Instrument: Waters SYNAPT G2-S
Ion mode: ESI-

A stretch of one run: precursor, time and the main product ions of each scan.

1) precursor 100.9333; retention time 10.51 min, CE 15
| m/z | rel. int. |
|---|---|
| 100.9341 | 100 |
| 97.3454 | 32 |
| 90.4586 | 27 |
| 84.5185 | 28 |
| 81.1462 | 25 |

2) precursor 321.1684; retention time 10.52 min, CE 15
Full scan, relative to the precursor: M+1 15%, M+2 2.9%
| m/z | rel. int. |
|---|---|
| 321.1642 | 31 |
| 274.8770 | 100 |
| 261.2179 | 25 |
| 223.0415 | 34 |
| 216.8294 | 24 |
| 184.0596 | 66 |
| 183.0083 | 24 |
| 150.0178 | 45 |
| 133.0634 | 67 |
| 115.9192 | 87 |
| 101.9230 | 31 |
| 99.9256 | 21 |
| 96.9603 | 25 |

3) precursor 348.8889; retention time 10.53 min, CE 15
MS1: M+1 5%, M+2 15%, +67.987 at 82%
| m/z | rel. int. |
|---|---|
| 305.0818 | 34 |
| 271.2191 | 69 |
| 220.8644 | 26 |
| 215.0124 | 26 |
| 198.0611 | 38 |
| 187.0332 | 47 |
| 164.9728 | 24 |
| 147.0571 | 28 |
| 147.0022 | 72 |
| 138.9122 | 62 |
| 128.9589 | 31 |
| 116.9274 | 38 |
| 112.9853 | 100 |
| 108.9018 | 36 |

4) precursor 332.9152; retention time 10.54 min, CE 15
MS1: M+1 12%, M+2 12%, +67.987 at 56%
| m/z | rel. int. |
|---|---|
| 270.9801 | 72 |
| 257.2202 | 70 |
| 251.0580 | 60 |
| 209.0254 | 42 |
| 136.9088 | 35 |
| 132.0699 | 35 |
| 123.0562 | 42 |
| 116.0448 | 35 |
| 112.9853 | 79 |
| 102.9296 | 100 |

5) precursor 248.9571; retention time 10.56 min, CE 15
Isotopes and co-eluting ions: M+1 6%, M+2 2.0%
| m/z | rel. int. |
|---|---|
| 243.1373 | 58 |
| 233.0830 | 100 |
| 206.1967 | 67 |
| 191.9946 | 65 |
| 189.9242 | 62 |
| 186.8633 | 62 |
| 167.8139 | 46 |
| 154.9336 | 46 |
| 110.8642 | 90 |
| 109.9178 | 54 |
| 70.9443 | 63 |
| 65.0480 | 62 |
| 64.0654 | 44 |
| 58.0257 | 46 |

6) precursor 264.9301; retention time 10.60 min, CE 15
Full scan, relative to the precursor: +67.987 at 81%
| m/z | rel. int. |
|---|---|
| 246.9971 | 40 |
| 236.9306 | 34 |
| 206.0003 | 55 |
| 116.9258 | 32 |
| 109.9315 | 43 |
| 96.9615 | 100 |

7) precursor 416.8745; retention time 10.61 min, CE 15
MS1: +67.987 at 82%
| m/z | rel. int. |
|---|---|
| 371.2971 | 33 |
| 302.2007 | 29 |
| 266.9571 | 56 |
| 232.1048 | 32 |
| 211.0747 | 37 |
| 180.9718 | 42 |
| 169.0524 | 67 |
| 159.0468 | 38 |
| 112.9849 | 88 |
| 109.1419 | 100 |
| 84.9914 | 29 |

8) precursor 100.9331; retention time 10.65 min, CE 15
| m/z | rel. int. |
|---|---|
| 83.9299 | 95 |
| 74.8978 | 100 |

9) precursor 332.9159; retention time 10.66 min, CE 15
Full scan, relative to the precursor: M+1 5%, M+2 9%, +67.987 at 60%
| m/z | rel. int. |
|---|---|
| 302.0562 | 59 |
| 273.0804 | 51 |
| 261.9482 | 46 |
| 258.0486 | 57 |
| 247.9878 | 43 |
| 206.0171 | 54 |
| 204.1444 | 46 |
| 180.9632 | 46 |
| 180.1470 | 65 |
| 171.1551 | 76 |
| 119.0502 | 48 |
| 112.9849 | 100 |
| 108.9235 | 43 |
| 99.9244 | 54 |

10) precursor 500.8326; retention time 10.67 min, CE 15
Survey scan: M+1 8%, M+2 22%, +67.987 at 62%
| m/z | rel. int. |
|---|---|
| 488.2015 | 8 |
| 453.1354 | 7 |
| 372.7221 | 9 |
| 370.7310 | 11 |
| 316.8901 | 11 |
| 200.0142 | 7 |
| 194.8216 | 8 |
| 180.9724 | 13 |
| 130.1707 | 10 |
| 113.1221 | 9 |
| 112.9849 | 100 |
| 101.1188 | 5 |
| 100.9321 | 5 |
| 92.9285 | 9 |

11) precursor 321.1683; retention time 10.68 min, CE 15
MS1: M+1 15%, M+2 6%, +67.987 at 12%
| m/z | rel. int. |
|---|---|
| 293.1195 | 21 |
| 266.0985 | 25 |
| 237.0469 | 29 |
| 224.0433 | 23 |
| 211.0394 | 19 |
| 198.9964 | 21 |
| 195.1008 | 40 |
| 183.0119 | 100 |
| 151.0719 | 26 |
| 134.8930 | 55 |
| 133.0620 | 18 |
| 80.9662 | 45 |

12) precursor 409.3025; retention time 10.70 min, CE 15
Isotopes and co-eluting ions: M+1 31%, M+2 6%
| m/z | rel. int. |
|---|---|
| 409.3023 | 100 |
| 394.2765 | 1 |
| 393.2729 | 3 |
| 353.2481 | 1 |
| 351.2242 | 2 |
| 349.2514 | 1 |
| 337.2092 | 1 |
| 336.2325 | 3 |
| 335.2331 | 15 |
| 334.8433 | 1 |
| 319.2021 | 1 |
| 247.7682 | 1 |
| 146.9377 | 1 |

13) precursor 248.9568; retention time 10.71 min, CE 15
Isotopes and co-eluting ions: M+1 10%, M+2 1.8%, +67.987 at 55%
| m/z | rel. int. |
|---|---|
| 208.0623 | 66 |
| 206.3117 | 45 |
| 190.9913 | 100 |
| 159.7644 | 71 |
| 112.9858 | 45 |
| 66.4298 | 60 |

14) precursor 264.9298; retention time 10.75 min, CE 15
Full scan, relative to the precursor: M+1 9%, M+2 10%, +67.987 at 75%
| m/z | rel. int. |
|---|---|
| 225.0518 | 87 |
| 221.1485 | 100 |
| 210.0767 | 35 |
| 178.9423 | 30 |
| 136.0384 | 63 |
| 116.9288 | 37 |

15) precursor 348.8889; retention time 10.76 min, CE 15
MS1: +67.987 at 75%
| m/z | rel. int. |
|---|---|
| 332.1796 | 39 |
| 330.0810 | 59 |
| 323.0449 | 37 |
| 283.2556 | 100 |
| 272.1269 | 54 |
| 264.0501 | 39 |
| 221.9918 | 39 |
| 214.8941 | 63 |
| 213.0172 | 44 |
| 198.9842 | 48 |
| 176.9789 | 85 |

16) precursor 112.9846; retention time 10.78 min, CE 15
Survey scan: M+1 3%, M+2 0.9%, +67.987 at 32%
| m/z | rel. int. |
|---|---|
| 108.8599 | 64 |
| 108.0646 | 45 |
| 102.9647 | 100 |
| 100.9642 | 39 |
| 99.9244 | 42 |
| 96.1349 | 48 |
| 92.0048 | 45 |
| 81.8737 | 70 |
| 59.9295 | 61 |
| 56.0604 | 52 |
| 53.9243 | 50 |

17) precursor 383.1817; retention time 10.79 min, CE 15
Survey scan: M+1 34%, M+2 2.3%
| m/z | rel. int. |
|---|---|
| 383.1794 | 100 |
| 339.1961 | 16 |
| 319.1675 | 8 |
| 314.7293 | 16 |
| 294.8630 | 31 |
| 261.0764 | 8 |
| 229.0078 | 10 |
| 138.0767 | 12 |
| 116.9281 | 82 |
| 112.9873 | 12 |
| 101.9340 | 10 |
| 100.9338 | 8 |
| 99.9263 | 25 |
| 85.0267 | 8 |

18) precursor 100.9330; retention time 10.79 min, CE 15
| m/z | rel. int. |
|---|---|
| 56.7016 | 100 |

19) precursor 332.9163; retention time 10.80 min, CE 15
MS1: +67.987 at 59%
| m/z | rel. int. |
|---|---|
| 313.9999 | 43 |
| 265.0444 | 100 |
| 252.8115 | 22 |
| 249.0763 | 31 |
| 209.1524 | 47 |
| 116.9249 | 56 |
| 96.9226 | 19 |

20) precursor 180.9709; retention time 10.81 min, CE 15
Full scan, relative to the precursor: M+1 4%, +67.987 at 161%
| m/z | rel. int. |
|---|---|
| 144.1087 | 100 |

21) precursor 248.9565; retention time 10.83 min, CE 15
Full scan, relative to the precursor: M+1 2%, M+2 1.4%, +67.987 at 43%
| m/z | rel. int. |
|---|---|
| 247.0739 | 48 |
| 237.0298 | 46 |
| 227.9048 | 42 |
| 205.2475 | 72 |
| 202.9980 | 58 |
| 184.9810 | 54 |
| 157.0878 | 49 |
| 148.9007 | 100 |
| 108.9137 | 51 |
| 103.1138 | 43 |
| 102.8542 | 44 |
| 75.1004 | 40 |
| 72.0682 | 41 |
| 66.9010 | 45 |

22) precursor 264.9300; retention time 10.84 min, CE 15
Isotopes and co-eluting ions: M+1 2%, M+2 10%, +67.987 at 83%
| m/z | rel. int. |
|---|---|
| 237.9457 | 100 |
| 204.9835 | 27 |
| 201.8450 | 25 |
| 191.9504 | 32 |
| 190.9821 | 27 |
| 186.8605 | 29 |
| 136.0499 | 47 |
| 112.9841 | 54 |
| 100.9338 | 32 |
| 67.0177 | 37 |

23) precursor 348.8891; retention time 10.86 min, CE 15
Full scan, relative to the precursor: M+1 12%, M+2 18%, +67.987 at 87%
| m/z | rel. int. |
|---|---|
| 299.3655 | 100 |
| 229.1217 | 54 |
| 217.0562 | 22 |
| 209.0422 | 18 |
| 181.0438 | 26 |
| 113.0848 | 15 |
| 112.9851 | 34 |

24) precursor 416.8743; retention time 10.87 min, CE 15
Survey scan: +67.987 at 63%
| m/z | rel. int. |
|---|---|
| 374.2950 | 79 |
| 353.1914 | 46 |
| 344.9716 | 46 |
| 298.0400 | 49 |
| 268.7870 | 49 |
| 267.1167 | 56 |
| 254.2135 | 38 |
| 222.0544 | 90 |
| 179.0696 | 41 |
| 174.0140 | 56 |
| 122.1529 | 51 |
| 116.9297 | 46 |
| 112.9850 | 100 |
| 102.0183 | 41 |

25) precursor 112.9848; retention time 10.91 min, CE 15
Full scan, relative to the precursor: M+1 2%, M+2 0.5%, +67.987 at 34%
| m/z | rel. int. |
|---|---|
| 99.8909 | 98 |
| 85.0706 | 30 |
| 71.0734 | 100 |
| 69.0303 | 33 |
| 68.9062 | 48 |
| 61.9356 | 39 |

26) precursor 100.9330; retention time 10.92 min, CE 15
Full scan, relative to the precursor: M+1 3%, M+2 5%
| m/z | rel. int. |
|---|---|
| 91.8998 | 100 |

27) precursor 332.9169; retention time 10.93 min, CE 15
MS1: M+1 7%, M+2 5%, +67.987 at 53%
| m/z | rel. int. |
|---|---|
| 200.9479 | 62 |
| 194.1056 | 59 |
| 193.0047 | 25 |
| 187.2292 | 54 |
| 177.0712 | 29 |
| 168.0417 | 39 |
| 120.0377 | 48 |
| 112.9856 | 100 |
| 92.9177 | 27 |

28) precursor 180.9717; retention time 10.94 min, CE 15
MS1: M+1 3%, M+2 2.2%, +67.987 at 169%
| m/z | rel. int. |
|---|---|
| 137.3912 | 90 |
| 105.5581 | 70 |
| 94.4563 | 100 |

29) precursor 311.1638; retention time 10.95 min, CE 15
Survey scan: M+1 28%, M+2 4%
| m/z | rel. int. |
|---|---|
| 311.1646 | 100 |
| 308.2122 | 7 |
| 289.2289 | 6 |
| 286.0960 | 5 |
| 211.0408 | 7 |
| 206.1594 | 5 |
| 201.1083 | 7 |
| 198.0298 | 12 |
| 197.0275 | 22 |
| 185.9944 | 5 |
| 184.0149 | 24 |
| 183.0113 | 58 |
| 173.9152 | 7 |
| 119.0512 | 13 |

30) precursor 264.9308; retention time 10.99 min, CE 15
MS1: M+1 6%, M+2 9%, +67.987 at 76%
| m/z | rel. int. |
|---|---|
| 176.8945 | 44 |
| 167.1594 | 31 |
| 158.0460 | 56 |
| 152.0865 | 47 |
| 136.0339 | 38 |
| 130.0140 | 60 |
| 128.0493 | 76 |
| 96.9592 | 100 |

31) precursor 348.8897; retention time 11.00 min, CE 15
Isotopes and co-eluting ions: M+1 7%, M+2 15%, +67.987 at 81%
| m/z | rel. int. |
|---|---|
| 304.0942 | 21 |
| 283.0659 | 21 |
| 249.0950 | 41 |
| 239.1981 | 37 |
| 112.9853 | 100 |

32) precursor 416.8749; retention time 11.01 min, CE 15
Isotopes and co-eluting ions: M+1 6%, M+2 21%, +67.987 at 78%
| m/z | rel. int. |
|---|---|
| 399.1386 | 14 |
| 385.2152 | 18 |
| 222.9843 | 21 |
| 212.8849 | 13 |
| 180.9709 | 37 |
| 146.9230 | 23 |
| 116.9277 | 25 |
| 112.9841 | 100 |
| 92.9186 | 13 |

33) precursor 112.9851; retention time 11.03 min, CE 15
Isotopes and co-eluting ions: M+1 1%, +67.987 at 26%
| m/z | rel. int. |
|---|---|
| 99.9298 | 28 |
| 99.9246 | 100 |
| 95.9013 | 23 |
| 93.8878 | 22 |
| 92.0819 | 48 |
| 81.9511 | 27 |
| 80.9272 | 34 |
| 71.9682 | 47 |
| 68.9087 | 23 |
| 64.9127 | 45 |
| 54.8971 | 23 |

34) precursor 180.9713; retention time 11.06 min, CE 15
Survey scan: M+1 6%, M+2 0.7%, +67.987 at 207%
| m/z | rel. int. |
|---|---|
| 112.9851 | 38 |
| 99.9245 | 47 |
| 87.0447 | 43 |
| 54.4077 | 100 |
| 50.3321 | 28 |

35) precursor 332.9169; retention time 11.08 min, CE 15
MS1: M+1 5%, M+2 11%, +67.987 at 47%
| m/z | rel. int. |
|---|---|
| 287.1043 | 40 |
| 272.0735 | 44 |
| 258.0986 | 63 |
| 243.9648 | 33 |
| 217.0166 | 40 |
| 207.0422 | 60 |
| 183.0042 | 67 |
| 163.0012 | 100 |
| 128.9972 | 35 |
| 117.0161 | 33 |

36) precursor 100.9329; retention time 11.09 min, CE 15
| m/z | rel. int. |
|---|---|
| 84.9283 | 100 |

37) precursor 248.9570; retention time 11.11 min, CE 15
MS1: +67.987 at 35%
| m/z | rel. int. |
|---|---|
| 231.2100 | 53 |
| 230.2398 | 65 |
| 226.0962 | 66 |
| 225.9712 | 100 |
| 219.8257 | 57 |
| 218.7488 | 57 |
| 214.1658 | 60 |
| 128.8383 | 38 |
| 121.9968 | 47 |
| 119.9945 | 41 |
| 116.8556 | 62 |
| 111.9395 | 38 |
| 79.0890 | 41 |
| 56.8998 | 60 |

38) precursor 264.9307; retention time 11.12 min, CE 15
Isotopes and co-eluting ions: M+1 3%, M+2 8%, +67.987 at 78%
| m/z | rel. int. |
|---|---|
| 199.8493 | 43 |
| 191.9473 | 46 |
| 164.0350 | 100 |
| 134.0036 | 57 |
| 123.0099 | 80 |
| 121.0274 | 54 |
| 100.0622 | 51 |
| 83.9921 | 45 |
| 74.0606 | 43 |

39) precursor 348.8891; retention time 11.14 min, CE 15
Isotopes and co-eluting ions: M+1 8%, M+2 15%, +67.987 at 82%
| m/z | rel. int. |
|---|---|
| 289.1073 | 52 |
| 272.1255 | 27 |
| 220.9826 | 27 |
| 163.0124 | 22 |
| 161.0035 | 42 |
| 112.9873 | 46 |
| 106.0538 | 21 |
| 100.9331 | 100 |

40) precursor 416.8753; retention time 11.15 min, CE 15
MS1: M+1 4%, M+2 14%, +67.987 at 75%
| m/z | rel. int. |
|---|---|
| 335.0902 | 15 |
| 267.0555 | 28 |
| 251.1257 | 16 |
| 234.0755 | 19 |
| 212.8604 | 20 |
| 197.2323 | 19 |
| 167.0499 | 15 |
| 138.9994 | 16 |
| 116.9299 | 35 |
| 112.9860 | 100 |

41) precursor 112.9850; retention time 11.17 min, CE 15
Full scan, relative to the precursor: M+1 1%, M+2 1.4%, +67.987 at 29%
| m/z | rel. int. |
|---|---|
| 109.0258 | 44 |
| 105.8724 | 39 |
| 100.0599 | 19 |
| 99.0229 | 20 |
| 93.0685 | 21 |
| 86.1196 | 41 |
| 86.0967 | 100 |
| 62.0324 | 41 |
| 58.9268 | 35 |
| 57.0483 | 39 |
| 51.9190 | 23 |

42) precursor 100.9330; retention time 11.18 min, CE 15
| m/z | rel. int. |
|---|---|
| 100.9311 | 70 |
| 55.0443 | 100 |

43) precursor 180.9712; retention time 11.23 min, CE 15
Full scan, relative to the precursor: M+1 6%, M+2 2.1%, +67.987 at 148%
| m/z | rel. int. |
|---|---|
| 156.0485 | 47 |
| 119.0500 | 100 |
| 99.9267 | 35 |

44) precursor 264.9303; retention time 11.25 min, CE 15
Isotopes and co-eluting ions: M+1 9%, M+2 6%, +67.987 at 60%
| m/z | rel. int. |
|---|---|
| 210.8531 | 40 |
| 196.1452 | 64 |
| 192.1380 | 34 |
| 171.7956 | 36 |
| 166.9682 | 33 |
| 155.9665 | 47 |
| 145.9019 | 31 |
| 138.9647 | 36 |
| 136.0074 | 31 |
| 124.8891 | 100 |
| 121.1275 | 71 |
| 96.9594 | 31 |
| 94.9168 | 35 |
| 88.1174 | 46 |

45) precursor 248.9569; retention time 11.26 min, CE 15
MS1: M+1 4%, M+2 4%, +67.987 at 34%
| m/z | rel. int. |
|---|---|
| 217.9650 | 57 |
| 204.9556 | 100 |
| 137.0251 | 80 |

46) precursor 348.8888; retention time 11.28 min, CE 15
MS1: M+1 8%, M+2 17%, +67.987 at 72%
| m/z | rel. int. |
|---|---|
| 302.9625 | 26 |
| 262.0683 | 23 |
| 232.0418 | 52 |
| 201.1116 | 29 |
| 191.9528 | 24 |
| 163.0415 | 24 |
| 156.0704 | 40 |
| 112.9858 | 100 |

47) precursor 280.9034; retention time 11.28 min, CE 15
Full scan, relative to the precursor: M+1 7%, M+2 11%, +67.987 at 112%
| m/z | rel. int. |
|---|---|
| 236.1698 | 100 |
| 222.1029 | 45 |
| 209.7973 | 70 |
| 191.9487 | 48 |
| 132.9894 | 60 |
| 112.9842 | 45 |
| 98.9626 | 58 |

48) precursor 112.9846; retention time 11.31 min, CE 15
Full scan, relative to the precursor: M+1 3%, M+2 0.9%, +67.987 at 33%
| m/z | rel. int. |
|---|---|
| 100.9335 | 45 |
| 90.1206 | 58 |
| 86.9243 | 97 |
| 77.9970 | 45 |
| 74.9225 | 95 |
| 56.0192 | 100 |
| 50.0413 | 68 |

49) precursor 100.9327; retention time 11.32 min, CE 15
| m/z | rel. int. |
|---|---|
| 83.9310 | 100 |
| 66.8997 | 100 |

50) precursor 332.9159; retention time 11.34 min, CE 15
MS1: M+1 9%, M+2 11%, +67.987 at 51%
| m/z | rel. int. |
|---|---|
| 269.1711 | 100 |
| 268.0619 | 46 |
| 245.1527 | 63 |
| 207.1377 | 54 |
| 199.8517 | 77 |
| 152.9615 | 57 |
| 143.0469 | 54 |
| 99.9234 | 40 |
| 96.9603 | 49 |

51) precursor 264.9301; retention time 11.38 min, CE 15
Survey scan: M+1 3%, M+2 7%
| m/z | rel. int. |
|---|---|
| 213.2166 | 69 |
| 175.9541 | 45 |
| 160.0504 | 63 |
| 159.9448 | 63 |
| 150.9469 | 52 |
| 125.9258 | 50 |
| 119.9534 | 45 |
| 119.0145 | 100 |
| 97.9785 | 50 |
| 91.9966 | 47 |
| 88.1227 | 58 |
| 82.9797 | 65 |
| 60.9284 | 58 |
| 58.0332 | 56 |

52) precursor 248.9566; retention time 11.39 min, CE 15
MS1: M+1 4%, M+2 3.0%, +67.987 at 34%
| m/z | rel. int. |
|---|---|
| 203.9395 | 41 |
| 176.9536 | 39 |
| 153.0269 | 43 |
| 130.1325 | 100 |
| 108.0235 | 78 |

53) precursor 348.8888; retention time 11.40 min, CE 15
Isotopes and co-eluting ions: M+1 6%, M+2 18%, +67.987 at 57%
| m/z | rel. int. |
|---|---|
| 289.1681 | 44 |
| 287.2071 | 47 |
| 259.0330 | 44 |
| 248.1071 | 91 |
| 228.9914 | 79 |
| 183.0996 | 56 |
| 112.9871 | 100 |
| 112.1499 | 55 |
| 108.0475 | 47 |
| 94.8996 | 93 |

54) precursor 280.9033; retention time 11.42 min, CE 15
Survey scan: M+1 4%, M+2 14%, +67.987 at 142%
| m/z | rel. int. |
|---|---|
| 266.7802 | 93 |
| 249.9507 | 86 |
| 211.0367 | 93 |
| 181.0366 | 62 |
| 133.0398 | 83 |
| 123.0078 | 100 |
| 99.9223 | 79 |
| 85.0290 | 93 |

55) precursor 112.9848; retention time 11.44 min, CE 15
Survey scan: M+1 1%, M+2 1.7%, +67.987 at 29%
| m/z | rel. int. |
|---|---|
| 103.9934 | 100 |
| 101.9746 | 59 |
| 100.1198 | 100 |
| 93.0463 | 56 |
| 89.0167 | 44 |

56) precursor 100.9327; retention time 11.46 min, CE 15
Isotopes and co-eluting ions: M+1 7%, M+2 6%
| m/z | rel. int. |
|---|---|
| 100.9313 | 38 |
| 77.3758 | 100 |
| 60.8520 | 48 |
| 57.8117 | 45 |

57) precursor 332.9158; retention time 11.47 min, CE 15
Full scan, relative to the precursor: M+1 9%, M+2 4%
| m/z | rel. int. |
|---|---|
| 314.0020 | 13 |
| 266.9587 | 22 |
| 213.0115 | 28 |
| 167.0309 | 20 |
| 116.9255 | 11 |
| 112.9848 | 100 |
| 110.9539 | 22 |
| 96.9605 | 11 |
| 56.0759 | 11 |

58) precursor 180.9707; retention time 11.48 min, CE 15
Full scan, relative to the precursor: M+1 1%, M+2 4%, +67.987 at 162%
| m/z | rel. int. |
|---|---|
| 140.9384 | 100 |

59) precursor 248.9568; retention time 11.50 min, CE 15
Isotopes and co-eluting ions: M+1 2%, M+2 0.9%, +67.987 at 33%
| m/z | rel. int. |
|---|---|
| 237.8114 | 43 |
| 224.1606 | 55 |
| 218.0753 | 45 |
| 207.9766 | 43 |
| 204.1081 | 48 |
| 201.8035 | 40 |
| 183.8403 | 80 |
| 169.9958 | 69 |
| 149.9830 | 100 |
| 148.0695 | 38 |
| 143.0400 | 45 |
| 136.8899 | 46 |
| 126.9311 | 48 |
| 109.8766 | 63 |

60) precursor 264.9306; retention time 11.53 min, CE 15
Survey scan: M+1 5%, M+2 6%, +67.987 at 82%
| m/z | rel. int. |
|---|---|
| 207.9162 | 33 |
| 207.0706 | 91 |
| 198.0370 | 44 |
| 181.9676 | 37 |
| 179.1738 | 42 |
| 165.0418 | 39 |
| 138.0179 | 100 |
| 125.0000 | 44 |
| 96.9617 | 41 |
